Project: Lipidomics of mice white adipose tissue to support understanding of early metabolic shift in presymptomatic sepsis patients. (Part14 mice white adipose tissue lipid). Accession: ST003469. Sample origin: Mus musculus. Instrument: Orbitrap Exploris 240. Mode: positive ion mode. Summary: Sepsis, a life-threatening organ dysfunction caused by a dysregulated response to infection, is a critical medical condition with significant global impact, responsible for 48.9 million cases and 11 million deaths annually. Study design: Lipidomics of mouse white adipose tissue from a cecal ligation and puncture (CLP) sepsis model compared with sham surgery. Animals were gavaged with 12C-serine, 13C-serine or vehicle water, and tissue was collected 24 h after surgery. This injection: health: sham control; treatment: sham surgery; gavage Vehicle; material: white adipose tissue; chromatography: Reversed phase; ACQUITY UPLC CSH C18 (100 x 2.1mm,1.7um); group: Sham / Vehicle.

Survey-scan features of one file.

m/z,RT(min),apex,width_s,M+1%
221.170,0.54,4.7e6,3,26
441.332,0.54,2.2e6,2,-
235.185,0.54,1.8e6,2,-
265.196,0.54,1.6e6,2,-
241.215,0.54,1.6e6,3,-
406.785,0.54,1.1e6,3,38
522.338,0.54,1.0e6,2,-
302.196,0.56,5.7e6,4,17
768.537,0.56,4.9e6,3,47
362.759,0.56,3.3e6,3,41
629.401,0.56,2.1e6,3,22
256.850,0.56,2.0e6,3,-
241.204,0.56,1.8e6,3,28
315.204,0.56,1.2e6,3,50
469.364,0.56,1.2e6,3,38
293.191,0.56,1.1e6,3,-
322.212,0.56,9.6e5,3,-
346.222,0.57,4.1e6,3,21
246.206,0.57,2.0e6,3,-
388.254,0.57,1.9e6,3,-
520.333,0.57,1.2e6,3,-
476.307,0.57,1.2e6,3,29
564.359,0.57,9.8e5,3,-
608.385,0.57,8.8e5,3,-
283.175,0.58,4.3e6,3,-
239.149,0.58,3.5e6,3,-
360.238,0.58,2.6e6,3,-
217.105,0.58,2.5e6,2,-
344.228,0.58,1.6e6,3,-
432.280,0.58,1.5e6,3,-
327.201,0.58,1.2e6,3,-
467.348,0.58,9.7e5,3,-
526.361,0.59,5.2e6,4,66
460.254,0.59,4.3e6,3,-
248.222,0.59,3.8e6,3,-
244.227,0.59,3.0e6,4,-
351.578,0.59,2.1e6,3,-
513.353,0.60,4.9e6,4,-
325.222,0.60,2.1e6,3,-
348.211,0.60,2.0e6,3,-
416.228,0.60,1.7e6,4,-
330.227,0.60,1.3e6,4,-
583.397,0.60,1.0e6,3,-
882.568,0.61,6.0e6,3,46
574.286,0.61,4.1e6,2,-
240.113,0.61,3.1e6,5,-
347.204,0.61,1.9e6,3,-
216.123,0.61,1.2e6,4,-
583.878,0.62,5.1e6,3,-
358.259,0.62,3.2e6,4,-
227.448,0.62,1.1e6,5,-
389.254,0.63,1.8e6,5,-
227.451,0.63,1.6e6,6,-
236.025,0.63,1.3e6,4,-
292.263,0.64,2.1e6,5,-
219.174,0.65,3.0e6,5,-
221.075,0.65,2.1e6,5,-
309.227,0.65,1.8e6,5,-
384.296,0.65,1.7e6,4,-
442.337,0.65,1.7e6,5,30
581.379,0.65,9.5e5,3,-
367.269,0.66,2.7e6,5,-
357.215,0.66,2.3e6,6,57
348.201,0.66,1.8e6,6,-
667.950,0.66,1.5e6,6,-
445.970,0.66,1.2e6,6,-
375.210,0.66,1.0e6,3,-
344.207,0.67,4.1e6,5,-
724.966,0.67,2.2e6,10,107
399.070,0.67,1.2e6,4,-
288.181,0.67,7.4e5,4,-
498.804,0.69,3.3e6,4,62
698.390,0.69,8.8e5,5,-
287.149,0.70,1.7e6,5,-
996.600,0.70,1.5e6,10,-
304.175,0.71,3.1e6,5,-
439.101,0.71,2.1e6,4,24
228.196,0.71,1.8e6,5,-
279.093,0.71,1.4e6,5,-
332.207,0.71,1.0e6,5,-
309.131,0.71,9.3e5,3,-
372.238,0.71,8.3e5,5,-
267.001,0.72,5.2e6,4,-
268.999,0.72,2.4e6,4,-
308.028,0.72,1.3e6,6,-
206.077,0.72,8.6e5,3,-
613.351,0.72,8.4e5,3,-
297.106,0.73,2.2e6,3,-
477.380,0.73,1.7e6,5,-
421.317,0.73,1.5e6,2,-
627.385,0.73,1.3e6,7,-
302.160,0.73,8.9e5,4,-
219.095,0.74,4.1e6,4,-
446.253,0.74,3.7e6,5,35
587.312,0.74,3.2e6,3,-
867.372,0.74,3.1e6,3,44
619.284,0.74,2.4e6,3,-
297.133,0.74,1.8e6,5,-
640.393,0.74,1.8e6,5,93
427.264,0.74,9.5e5,4,-
486.266,0.74,7.9e5,5,-
502.316,0.75,5.7e6,4,34
516.332,0.75,4.5e6,3,30
277.107,0.75,2.1e6,3,-
851.398,0.75,1.8e6,3,62
473.264,0.75,1.8e6,5,-
441.208,0.75,1.7e6,3,-
483.249,0.75,1.4e6,3,-
341.089,0.75,1.4e6,3,-
680.291,0.75,1.3e6,3,-
540.362,0.75,1.3e6,6,-
279.123,0.75,1.2e6,3,-
243.279,0.75,1.1e6,6,-
227.452,0.75,1.0e6,3,-
463.364,0.75,1.0e6,3,-
484.315,0.75,7.9e5,6,-
203.086,0.76,3.8e6,4,-
223.064,0.76,3.5e6,4,-
736.354,0.76,2.7e6,5,65
664.323,0.76,2.6e6,3,-
472.289,0.76,1.9e6,4,-
514.297,0.76,1.9e6,6,-
325.027,0.76,1.7e6,3,-
585.338,0.76,1.7e6,5,33
516.295,0.76,1.4e6,4,-
910.492,0.76,1.1e6,3,-
431.206,0.77,8.0e5,5,-
443.207,0.77,7.7e5,2,-
208.072,0.78,2.0e6,3,-
458.289,0.78,1.2e6,3,-
367.105,0.78,1.2e6,4,-
312.040,0.78,1.0e6,3,-
385.201,0.78,9.9e5,3,-
602.333,0.78,8.8e5,4,-
295.101,0.81,8.1e5,3,-
540.029,0.81,7.5e5,5,53
355.070,0.83,1.0e6,5,38
472.307,0.85,1.3e6,3,29
307.032,0.86,9.3e5,3,14
470.290,0.87,4.1e6,3,30
253.264,0.87,1.1e6,3,15
304.300,0.87,9.9e5,3,24
414.228,0.87,9.9e5,3,30
452.322,0.87,8.9e5,3,24
533.286,0.87,8.1e5,4,34
792.568,0.87,7.6e5,5,48
223.064,0.88,4.7e6,3,-
230.248,0.88,2.3e6,4,15
567.364,0.88,2.1e6,4,32
492.309,0.88,1.5e6,4,27
297.082,0.88,1.5e6,4,-
748.542,0.88,1.4e6,5,40
299.062,0.88,1.2e6,7,-
331.217,0.88,8.8e5,4,33
225.043,0.88,7.8e5,4,-
339.153,0.88,7.8e5,6,23
506.267,0.89,6.3e6,3,30
266.150,0.89,5.2e6,3,14
433.178,0.89,4.8e6,3,26
210.087,0.89,4.4e6,3,10
704.516,0.89,1.9e6,5,38
478.236,0.89,1.2e6,3,30
640.895,0.89,1.1e6,7,15
450.204,0.89,1.1e6,3,28
578.040,0.89,9.1e5,10,94
660.489,0.90,2.4e6,5,34
542.324,0.90,9.0e5,5,32
616.463,0.91,2.6e6,5,35
478.322,0.91,8.8e5,4,37
572.437,0.94,3.0e6,5,31
350.173,0.94,1.0e6,3,15
518.324,0.95,5.1e6,5,29
528.411,0.95,2.7e6,5,35
484.384,0.96,2.7e6,5,25
323.219,0.96,1.9e6,3,20
301.237,0.96,1.5e6,3,19
806.583,0.97,9.7e5,5,47
440.358,0.98,2.2e6,8,27
762.557,0.98,1.7e6,5,44
280.263,0.99,1.2e6,3,20
503.114,0.99,8.5e5,5,31
298.274,0.99,7.3e5,4,21
718.531,1.00,2.2e6,5,37
442.295,1.00,1.8e6,3,32
396.332,1.00,1.6e6,5,22
495.328,1.00,1.1e6,8,-
369.206,1.00,7.4e5,3,34
674.505,1.01,2.9e6,5,37
630.479,1.02,3.0e6,5,33
526.293,1.04,2.8e6,3,27
850.543,1.04,1.7e6,7,53
425.775,1.04,7.8e5,7,-
494.324,1.05,4.3e6,8,-
586.453,1.05,3.5e6,5,33
224.128,1.05,1.1e6,91,-
781.982,1.06,8.2e5,7,92
542.426,1.07,3.2e6,5,31
268.264,1.07,1.2e6,5,26
434.170,1.08,6.6e6,4,36
411.094,1.08,6.5e6,4,31
281.051,1.08,5.8e6,4,-
225.043,1.08,5.1e6,4,-
427.068,1.08,4.6e6,5,35
224.062,1.08,3.9e6,4,-
225.060,1.08,3.2e6,4,-
355.070,1.08,3.1e6,4,30
202.078,1.08,2.3e6,5,11
546.355,1.08,1.7e6,3,-
227.022,1.08,1.5e6,4,-
248.059,1.08,1.3e6,3,-
282.050,1.08,1.2e6,3,-
207.033,1.08,8.9e5,3,-
570.356,1.08,8.4e5,3,-
283.047,1.08,7.6e5,3,-
498.400,1.09,3.7e6,5,27
502.293,1.09,3.7e6,3,25
620.358,1.10,1.9e6,3,46
335.279,1.10,1.6e6,3,19
564.296,1.10,1.6e6,3,32
776.573,1.10,7.4e5,5,40
454.374,1.11,3.0e6,5,24
452.314,1.11,1.9e6,4,24
732.547,1.11,7.6e5,6,41
424.342,1.12,1.3e6,3,22
410.348,1.13,2.1e6,5,22
688.521,1.13,1.0e6,5,38
291.253,1.13,9.0e5,4,18
530.288,1.14,8.7e5,4,30
349.295,1.15,1.4e6,5,19
482.324,1.15,1.2e6,4,25
644.495,1.15,1.0e6,6,38
355.284,1.17,1.1e6,6,-
410.267,1.17,8.4e5,3,25
600.468,1.18,1.1e6,6,32
305.269,1.19,7.9e5,4,19
556.442,1.20,1.1e6,6,37
356.389,1.22,2.8e6,3,26
512.416,1.22,1.1e6,7,28
458.348,1.24,7.9e5,3,25
468.389,1.25,1.0e6,7,26
414.322,1.28,1.1e6,4,27
284.331,1.29,1.7e6,3,18
424.363,1.29,7.9e5,6,24
330.337,1.30,9.7e5,4,21
370.295,1.31,1.7e6,4,24
572.371,1.31,1.2e6,5,34
400.342,1.33,6.2e6,4,27
383.277,1.34,9.8e5,4,22
544.338,1.34,9.4e5,4,30
518.322,1.35,2.2e6,3,27
284.295,1.35,1.4e6,4,22
570.458,1.35,7.6e5,8,-
309.242,1.38,1.3e6,5,22
317.247,1.38,1.2e6,3,25
530.324,1.38,7.2e5,3,27
449.079,1.39,1.8e6,3,37
431.068,1.39,1.2e6,3,40
426.358,1.40,3.1e6,4,29
480.308,1.40,2.8e6,4,25
402.358,1.40,1.6e6,3,-
454.293,1.41,2.3e6,4,21
270.316,1.41,1.2e6,5,-
512.415,1.41,1.1e6,4,-
449.114,1.42,2.2e6,4,20
203.086,1.42,1.9e6,4,-
528.393,1.42,1.5e6,4,-
283.048,1.42,1.4e6,4,-
301.058,1.43,4.9e6,4,18
429.089,1.43,4.8e6,4,34
467.125,1.43,4.5e6,4,27
227.022,1.43,3.3e6,4,-
248.059,1.43,2.8e6,3,-
282.051,1.43,2.5e6,4,-
207.033,1.43,2.1e6,3,-
494.173,1.43,2.1e6,5,42
341.109,1.43,1.6e6,3,-
226.042,1.43,1.5e6,4,-
375.095,1.43,1.3e6,4,-
322.078,1.43,1.3e6,4,-
468.389,1.43,1.2e6,5,-
250.038,1.43,1.0e6,3,-
283.030,1.43,9.9e5,5,-
229.001,1.43,8.2e5,4,-
548.301,1.44,4.1e6,4,38
256.300,1.44,2.5e6,4,21
576.332,1.44,1.7e6,4,50
590.348,1.44,7.2e5,4,-
399.311,1.45,1.1e6,3,33
424.363,1.47,8.2e5,4,25
487.352,1.48,1.2e6,4,-
286.310,1.51,1.1e6,4,20
480.345,1.52,4.1e6,5,27
311.258,1.52,1.1e6,4,22
523.097,1.53,1.9e6,4,47
540.124,1.53,1.4e6,4,48
412.379,1.55,1.2e6,4,27
710.395,1.57,5.1e6,3,43
355.070,1.57,2.3e6,4,29
682.363,1.58,3.5e6,3,38
637.305,1.58,2.7e6,3,38
696.380,1.58,9.7e5,4,43
510.356,1.59,9.0e5,8,22
438.298,1.62,2.6e6,5,26
299.258,1.63,3.4e6,9,20
239.237,1.63,2.5e6,4,18
321.240,1.63,1.3e6,7,22
344.316,1.63,8.3e5,4,24
441.321,1.67,9.7e5,5,26
504.390,1.67,9.4e5,4,30
532.421,1.67,9.4e5,4,31
486.415,1.69,2.4e6,4,29
458.384,1.69,1.9e6,4,28
435.308,1.69,1.6e6,4,25
472.400,1.69,9.9e5,4,30
413.326,1.69,9.6e5,4,28
397.331,1.69,8.0e5,9,27
526.410,1.72,1.1e6,5,32
505.087,1.72,8.4e5,5,44
523.097,1.72,8.1e5,5,45
470.348,1.73,1.2e6,4,29
201.112,1.74,8.5e5,5,12
462.313,1.75,1.2e6,4,29
458.384,1.78,1.7e6,4,31
435.308,1.78,1.3e6,4,27
428.301,1.78,9.1e5,3,25
464.410,1.80,1.0e6,4,31
562.387,1.80,8.3e5,4,30
382.368,1.83,2.9e6,4,27
358.368,1.83,9.8e5,4,25
300.290,1.84,1.6e6,4,19
514.411,1.85,1.3e6,4,32
458.348,1.85,9.3e5,4,28
428.374,1.87,2.4e6,5,28
523.097,1.88,2.5e6,4,45
387.311,1.92,8.4e5,3,28
427.303,1.93,1.2e6,3,23
523.097,1.98,1.4e6,3,45
459.340,1.98,1.3e6,3,-
298.347,1.99,4.6e6,4,31
490.317,1.99,1.8e6,3,-
429.088,1.99,1.0e6,6,-
341.055,1.99,9.8e5,5,-
430.389,1.99,9.7e5,3,-
299.062,2.00,5.9e6,5,-
224.063,2.00,3.8e6,4,-
482.324,2.00,2.9e6,5,40
523.134,2.00,2.8e6,3,-
285.010,2.00,2.1e6,3,-
207.033,2.00,1.1e6,5,-
539.179,2.00,9.9e5,4,-
536.165,2.00,8.8e5,4,-
297.082,2.01,6.4e6,5,23
225.043,2.01,6.0e6,4,-
315.093,2.01,5.9e6,5,26
375.095,2.01,5.4e6,4,21
568.192,2.01,5.3e6,4,51
203.086,2.01,5.2e6,3,-
281.053,2.01,3.6e6,4,-
225.061,2.01,2.7e6,4,-
503.107,2.01,2.5e6,4,32
227.022,2.01,1.9e6,5,-
267.000,2.01,1.9e6,3,-
248.059,2.01,1.8e6,5,-
581.188,2.01,1.6e6,4,-
268.979,2.01,1.4e6,3,-
300.061,2.01,1.4e6,5,-
227.451,2.01,1.2e6,5,-
610.239,2.01,8.2e5,5,-
229.001,2.01,7.6e5,5,-
282.051,2.02,1.0e6,5,-
301.058,2.02,8.6e5,5,-
574.432,2.04,3.0e6,5,-
518.369,2.05,5.1e6,4,24
546.400,2.05,2.6e6,3,-
523.324,2.05,2.2e6,3,-
442.316,2.05,9.2e5,3,-
539.298,2.05,8.2e5,3,-
502.410,2.08,2.0e6,3,30
479.334,2.08,1.5e6,4,26
530.440,2.08,1.2e6,3,32
270.315,2.08,7.3e5,4,-
492.405,2.09,1.0e6,5,34
548.467,2.09,8.2e5,4,38
614.143,2.10,8.3e5,6,54
514.410,2.11,4.2e6,3,32
493.293,2.11,3.4e6,3,27
714.605,2.13,1.9e6,2,39
742.637,2.13,1.4e6,2,52
267.268,2.14,1.1e6,7,17
466.316,2.16,1.7e6,4,31
515.396,2.17,6.0e6,3,62
415.237,2.17,4.9e6,5,26
707.503,2.17,3.5e6,7,48
714.473,2.17,2.3e6,5,43
735.485,2.17,1.6e6,3,35
683.543,2.17,1.4e6,3,23
685.521,2.17,1.3e6,5,28
762.504,2.17,1.3e6,3,44
1037.772,2.17,1.2e6,3,55
797.475,2.17,8.2e5,5,37
